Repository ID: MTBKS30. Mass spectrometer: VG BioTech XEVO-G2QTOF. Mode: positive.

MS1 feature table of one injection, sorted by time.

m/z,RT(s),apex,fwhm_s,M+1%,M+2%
483.196,310,6.3e2,1,-,-
464.180,310,4.9e2,2,-,-
663.118,310,1.0e3,4,-,-
439.141,310,5.4e2,2,-,-
254.154,310,4.3e2,2,-,-
527.183,310,6.4e2,1,-,-
509.133,310,4.0e2,1,-,-
554.237,310,3.5e2,1,-,-
1117.339,310,8.2e2,1,-,-
375.107,310,4.1e2,4,-,-
664.121,310,3.7e2,2,-,-
818.303,310,3.6e2,1,-,-
613.200,311,3.5e2,1,-,-
624.141,311,3.5e2,1,-,-
537.217,311,8.3e2,4,-,-
512.189,311,6.7e2,1,-,-
818.280,311,4.5e2,4,-,-
483.199,311,3.7e2,3,-,-
642.178,311,8.8e2,1,-,-
625.153,311,5.3e2,2,-,-
633.215,312,8.5e2,2,42,-
554.245,312,3.5e2,1,-,-
550.204,312,6.2e2,1,-,-
439.287,312,9.7e2,2,-,-
625.168,312,4.5e2,2,-,-
543.193,312,3.5e2,3,-,-
646.260,312,6.3e2,3,-,-
705.343,312,3.8e2,2,-,-
457.295,312,3.8e2,2,30,-
525.185,312,5.2e2,1,-,-
493.171,312,4.5e2,2,-,-
527.185,312,5.4e2,2,-,-
543.182,312,3.8e2,3,-,-
440.287,312,3.8e2,3,-,-
554.238,313,6.4e2,4,-,-
526.201,314,3.6e2,2,-,-
610.155,314,7.3e2,2,-,-
591.169,314,6.2e2,2,-,-
473.161,314,4.9e2,3,46,-
1116.327,314,8.8e2,3,-,-
887.485,314,9.5e2,1,65,-
623.141,314,8.5e2,3,-,-
361.090,314,5.9e2,1,-,-
670.213,314,4.7e2,2,37,-
887.521,314,8.9e2,1,-,-
1133.334,314,8.7e2,1,57,34
643.185,314,6.8e2,3,-,-
670.226,314,4.4e2,1,-,-
1115.303,315,5.9e2,1,-,-
527.201,315,4.8e2,1,-,-
555.243,315,4.3e2,0,-,-
1020.376,315,3.8e2,3,-,-
741.427,315,3.7e2,3,-,-
627.163,315,4.5e2,1,25,-
742.441,315,3.7e2,1,-,-
1019.364,315,1.1e3,1,-,-
741.452,315,5.1e2,2,-,-
888.521,315,4.5e2,1,-,-
763.264,315,3.9e2,1,-,-
887.489,315,7.9e2,1,87,-
1118.323,315,7.3e2,3,-,-
741.444,315,4.4e2,1,-,-
762.266,315,7.4e2,3,-,-
527.188,315,6.2e2,1,-,-
579.185,315,3.8e2,1,-,-
1118.357,316,7.7e2,1,-,-
466.190,316,7.7e2,1,-,-
1117.359,316,6.8e2,2,-,-
690.230,316,6.6e2,1,-,-
636.316,316,6.3e2,1,26,-
1120.361,316,3.7e2,1,-,-
1117.318,316,8.0e2,1,-,-
484.198,316,5.4e2,1,-,-
627.177,316,5.3e2,2,-,-
1218.312,316,5.4e2,1,-,-
1119.383,316,6.3e2,2,-,-
594.171,316,5.7e2,1,-,-
632.176,316,4.8e2,1,-,-
1120.344,317,5.8e2,2,-,-
690.217,317,3.5e2,1,71,-
747.133,317,7.0e2,1,-,-
608.140,317,5.6e2,1,-,-
579.194,317,4.4e2,1,-,-
527.197,317,3.6e2,1,-,-
762.256,317,9.0e2,2,-,-
761.243,317,6.9e2,1,-,-
530.211,317,6.7e2,2,-,-
1039.399,317,6.6e2,1,-,-
595.187,317,4.2e2,1,-,-
612.166,317,5.5e2,2,-,-
1140.370,317,8.2e2,2,39,-
636.325,317,5.7e2,2,-,-
475.172,317,7.0e2,1,-,-
495.191,317,6.3e2,2,-,-
598.200,317,6.3e2,1,-,-
484.194,317,6.0e2,1,-,-
195.138,317,3.6e2,2,-,-
467.179,318,7.2e2,1,-,-
449.194,318,6.4e2,3,-,-
467.206,318,5.5e2,1,-,-
1040.393,318,4.1e2,1,-,-
747.116,318,3.9e2,2,-,-
643.385,318,3.6e2,3,-,-
1219.345,318,3.5e2,1,75,-
247.132,318,3.9e2,1,-,-
1140.390,318,6.0e2,2,-,-
491.178,318,4.9e2,1,-,-
597.183,318,4.1e2,1,-,-
595.175,318,3.9e2,1,-,-
1218.356,318,3.8e2,1,-,-
513.200,318,9.8e2,3,-,-
1121.358,318,3.9e2,1,-,-
529.201,318,1.0e3,2,31,-
632.185,318,7.1e2,1,-,-
1039.388,318,6.6e2,2,-,-
747.143,318,5.8e2,1,-,-
247.135,318,5.3e2,1,-,-
467.171,319,6.2e2,1,-,-
1140.348,319,7.6e2,1,-,-
630.282,319,7.0e2,1,-,-
704.117,319,3.6e2,1,-,-
573.142,319,9.9e2,4,-,-
475.170,319,5.9e2,1,-,-
530.216,319,4.1e2,1,-,-
467.160,319,3.7e2,1,-,-
1217.314,319,7.0e2,1,-,-
363.109,319,5.4e2,1,-,-
611.216,320,4.1e2,2,67,-
631.267,320,9.4e2,1,-,-
672.205,320,5.2e2,2,-,-
276.621,320,5.2e2,0,-,-
552.239,320,1.0e3,3,-,-
610.715,320,7.6e2,2,-,-
1217.299,320,3.9e2,1,103,-
573.148,320,5.6e2,2,-,-
672.218,320,4.9e2,3,31,-
475.176,320,4.7e2,2,-,-
307.162,320,4.1e2,1,-,-
659.373,320,4.0e2,1,-,-
613.264,320,4.0e2,1,-,-
125.059,320,7.6e2,1,-,-
583.225,320,7.5e2,3,26,-
561.736,320,5.7e2,1,-,-
621.183,320,4.3e2,1,33,-
431.225,320,4.0e2,2,-,-
1021.380,320,6.0e2,2,-,-
583.218,320,5.2e2,3,38,-
277.124,320,3.8e2,1,-,-
535.240,320,3.7e2,1,-,-
1120.339,320,3.5e2,0,57,-
428.190,321,7.5e2,3,-,-
307.168,321,6.0e2,1,-,-
612.279,321,5.5e2,1,25,-
202.117,321,4.9e2,3,31,-
409.232,321,4.0e2,0,-,-
363.111,321,1.1e3,1,-,-
431.220,321,4.5e2,1,-,-
607.159,321,3.9e2,1,-,-
363.107,321,9.4e2,2,28,-
276.624,321,6.5e2,1,-,-
1120.360,321,4.0e2,1,-,-
651.198,321,5.6e2,1,46,-
428.183,321,4.1e2,3,-,-
611.203,321,4.1e2,1,-,-
554.260,321,5.0e2,2,-,-
513.204,321,6.3e2,1,-,-
719.318,321,3.5e2,1,-,-
535.198,322,5.7e2,1,-,-
1119.345,322,5.2e2,1,-,-
1021.416,322,4.1e2,0,-,-
613.194,322,6.0e2,1,-,-
632.270,322,5.1e2,1,-,-
495.201,322,4.7e2,0,-,-
311.237,322,5.5e2,1,-,-
612.268,322,4.9e2,1,-,-
517.191,322,4.2e2,1,-,-
725.370,322,3.6e2,0,-,-
595.184,322,5.7e2,3,31,-
594.163,322,4.0e2,1,-,-
363.103,322,5.0e2,1,-,-
185.153,322,3.7e2,1,-,-
513.212,323,4.9e2,1,-,-
725.377,323,4.3e2,1,-,-
494.195,323,6.7e2,1,-,-
185.156,323,4.7e2,1,-,-
737.361,323,4.1e2,1,-,-
595.178,323,5.1e2,1,-,-
567.205,323,6.7e2,1,-,-
158.961,323,8.6e2,4,-,-
613.198,323,7.9e2,2,-,-
512.192,323,8.3e2,1,-,-
595.196,324,5.8e2,1,52,-
130.967,324,4.0e2,1,-,-
110.020,324,4.6e2,1,-,-
593.168,324,4.3e2,1,-,-
111.020,324,9.1e2,5,-,-
185.154,324,5.3e2,1,-,-
287.056,324,4.5e2,3,-,-
553.239,324,4.4e2,1,-,-
493.194,324,7.4e2,1,-,-
